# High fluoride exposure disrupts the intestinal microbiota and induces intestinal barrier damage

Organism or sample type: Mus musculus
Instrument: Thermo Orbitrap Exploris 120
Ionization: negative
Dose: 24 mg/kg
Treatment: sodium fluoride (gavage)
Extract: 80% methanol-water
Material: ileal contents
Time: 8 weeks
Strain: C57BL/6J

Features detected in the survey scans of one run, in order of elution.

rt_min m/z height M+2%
7.49 236.817 8.1e5 -
7.49 414.708 6.5e5 -
7.49 433.705 6.0e5 -
7.49 198.864 5.7e5 -
7.49 235.819 5.1e5 -
7.49 396.541 4.9e5 -
7.49 261.850 3.0e6 -
7.49 136.891 1.3e6 -
7.49 462.708 9.7e5 -
7.49 306.749 8.6e5 47
7.49 488.633 6.8e5 51
7.49 297.732 6.1e5 -
7.49 255.790 5.6e5 -
7.49 256.846 4.6e5 -
7.49 341.718 4.3e5 -
7.49 287.775 4.3e5 -
7.50 91.003 3.0e6 -
7.50 195.811 1.4e6 -
7.50 280.824 1.3e6 -
7.50 253.793 8.0e5 -
7.50 434.713 7.4e5 -
7.50 295.736 5.1e5 -
7.50 135.894 4.5e5 -
7.50 219.832 4.5e5 -
7.50 282.821 4.2e5 -
7.50 163.897 2.4e6 -
7.50 197.808 1.8e6 -
7.50 494.789 9.5e5 -
7.50 165.894 8.3e5 -
7.50 199.805 7.5e5 -
7.50 153.868 7.3e5 -
7.50 155.865 4.4e5 -
7.50 121.904 4.2e5 -
7.50 236.834 4.2e5 -
7.51 748.084 6.2e5 -
7.51 436.783 5.5e5 -
7.51 136.909 4.2e5 -
7.52 119.907 1.4e6 -
7.52 407.780 7.1e5 18
7.52 287.611 1.9e6 -
7.52 294.601 9.5e5 -
7.52 286.603 8.0e5 -
7.53 362.783 6.0e5 -
7.53 336.858 3.4e6 -
7.53 334.863 4.8e5 -
7.54 656.713 5.8e5 -
7.54 592.225 4.9e5 -
7.54 102.949 8.2e5 -
7.54 369.581 6.1e5 -
7.54 304.614 4.3e5 -
7.55 694.165 2.3e6 27
7.55 199.996 1.9e6 -
7.55 482.788 6.2e5 -
7.55 693.156 5.7e5 -
7.55 316.632 4.9e5 -
7.55 305.124 9.9e5 -
7.55 228.009 6.8e5 -
7.55 639.298 6.0e5 -
7.55 616.223 5.1e5 -
7.55 213.976 5.1e5 -
7.56 207.994 2.1e6 -
7.56 180.899 9.0e5 -
7.56 188.933 6.2e5 -
7.56 298.618 5.0e5 -
7.56 289.616 4.2e5 -
7.57 308.864 4.9e5 -
7.57 453.785 5.4e5 45
7.57 348.858 4.3e5 -
7.58 511.791 7.8e5 -
7.58 206.972 7.0e5 -
7.60 326.829 6.4e5 -
7.60 132.868 6.1e5 -
7.60 134.865 5.1e5 -
7.65 75.009 1.1e6 -
7.68 89.024 3.2e6 -
7.73 89.024 3.4e6 -
7.78 75.009 1.1e6 -
7.78 87.009 1.0e6 -
7.80 89.024 3.7e6 -
7.81 75.009 1.2e6 -
7.82 89.024 3.9e6 -
7.85 75.009 1.2e6 -
7.86 89.024 3.9e6 -
7.90 75.009 1.3e6 -
